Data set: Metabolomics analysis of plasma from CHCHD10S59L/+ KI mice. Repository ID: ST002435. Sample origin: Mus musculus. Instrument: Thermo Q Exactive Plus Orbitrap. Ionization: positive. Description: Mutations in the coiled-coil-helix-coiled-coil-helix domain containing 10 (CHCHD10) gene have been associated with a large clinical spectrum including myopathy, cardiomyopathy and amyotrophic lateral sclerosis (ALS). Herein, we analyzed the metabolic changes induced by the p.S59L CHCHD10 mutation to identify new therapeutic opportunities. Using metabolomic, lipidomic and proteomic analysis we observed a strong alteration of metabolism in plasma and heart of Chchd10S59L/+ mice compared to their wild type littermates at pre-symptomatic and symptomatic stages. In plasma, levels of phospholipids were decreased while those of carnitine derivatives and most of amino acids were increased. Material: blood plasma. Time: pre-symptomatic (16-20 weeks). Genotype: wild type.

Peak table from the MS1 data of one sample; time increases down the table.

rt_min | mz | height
5.11 | 61.041 | 6.7e5
5.12 | 86.061 | 5.9e5
5.12 | 140.082 | 5.2e5
5.12 | 112.076 | 6.5e5
5.15 | 61.041 | 6.5e5
5.16 | 73.029 | 2.7e5
5.16 | 398.328 | 1.1e6
5.18 | 86.061 | 6.0e5
5.18 | 112.076 | 6.0e5
5.21 | 699.374 | 5.0e5
5.22 | 112.076 | 6.0e5
5.22 | 339.156 | 4.9e5
5.22 | 70.066 | 4.5e5
5.23 | 114.092 | 5.6e5
5.23 | 111.056 | 1.0e6
5.23 | 460.228 | 2.8e5
5.23 | 396.312 | 2.7e5
5.23 | 198.088 | 2.6e5
5.24 | 439.343 | 4.8e5
5.24 | 242.176 | 3.0e5
5.28 | 289.101 | 5.9e5
5.28 | 130.159 | 5.6e5
5.28 | 371.300 | 2.5e5
5.29 | 112.076 | 5.5e5
5.30 | 370.296 | 1.1e6
5.30 | 564.361 | 2.7e5
5.35 | 112.076 | 6.2e5
5.35 | 373.315 | 4.8e5
5.35 | 404.202 | 4.2e5
5.36 | 372.312 | 2.0e6
5.36 | 192.160 | 1.9e6
5.38 | 59.061 | 3.3e5
5.39 | 365.107 | 2.4e5
5.40 | 114.067 | 1.5e6
5.40 | 446.249 | 1.5e6
5.40 | 375.211 | 7.8e5
5.40 | 221.111 | 7.5e5
5.40 | 173.093 | 4.5e5
5.40 | 296.259 | 4.2e5
5.40 | 333.164 | 3.9e5
5.40 | 170.118 | 3.2e5
5.40 | 330.203 | 2.8e5
5.40 | 333.130 | 2.5e5
5.40 | 319.151 | 1.3e6
5.40 | 323.146 | 3.9e5
5.41 | 102.128 | 2.0e6
5.41 | 346.223 | 4.3e5
5.41 | 116.082 | 2.7e5
5.41 | 172.957 | 2.6e5
5.45 | 130.159 | 5.6e5
5.45 | 297.182 | 3.4e5
5.46 | 146.093 | 1.5e6
5.46 | 275.143 | 2.9e5
5.46 | 394.308 | 3.1e5
5.48 | 196.108 | 2.8e5
5.49 | 293.133 | 3.6e5
5.51 | 86.061 | 6.7e5
5.53 | 114.092 | 5.9e5
5.53 | 124.087 | 4.6e5
5.55 | 325.250 | 4.1e5
5.55 | 361.187 | 1.1e6
5.56 | 134.118 | 5.2e5
5.56 | 202.181 | 3.2e5
5.57 | 659.484 | 2.8e5
5.58 | 146.981 | 4.9e5
5.59 | 267.117 | 6.2e5
5.59 | 70.066 | 4.7e5
5.59 | 192.124 | 3.5e5
5.61 | 130.159 | 5.8e5
5.62 | 487.296 | 2.6e5
5.63 | 321.218 | 2.7e5
5.64 | 344.281 | 6.3e5
5.64 | 187.072 | 3.9e5
5.65 | 86.097 | 5.2e5
5.67 | 61.041 | 5.9e5
5.70 | 74.061 | 6.8e5
5.72 | 167.093 | 8.7e5
5.72 | 144.983 | 1.1e6
5.73 | 146.981 | 5.1e5
5.79 | 215.176 | 2.4e5
5.80 | 559.333 | 1.7e6
5.81 | 113.964 | 3.8e5
5.81 | 115.124 | 2.7e5
5.82 | 287.234 | 5.5e5
5.82 | 363.229 | 2.6e5
5.83 | 116.108 | 3.4e5
5.84 | 114.067 | 7.7e5
5.84 | 114.092 | 5.5e5
5.86 | 112.076 | 7.0e5
5.88 | 608.387 | 2.5e5
5.89 | 130.066 | 5.0e5
5.91 | 191.107 | 4.7e5
5.92 | 72.082 | 8.3e5
5.92 | 132.081 | 1.3e6
5.92 | 294.994 | 2.9e5
5.93 | 226.144 | 6.2e5
5.93 | 114.092 | 6.1e5
5.93 | 117.058 | 3.7e5
5.93 | 143.073 | 3.9e5
5.93 | 577.413 | 2.8e5
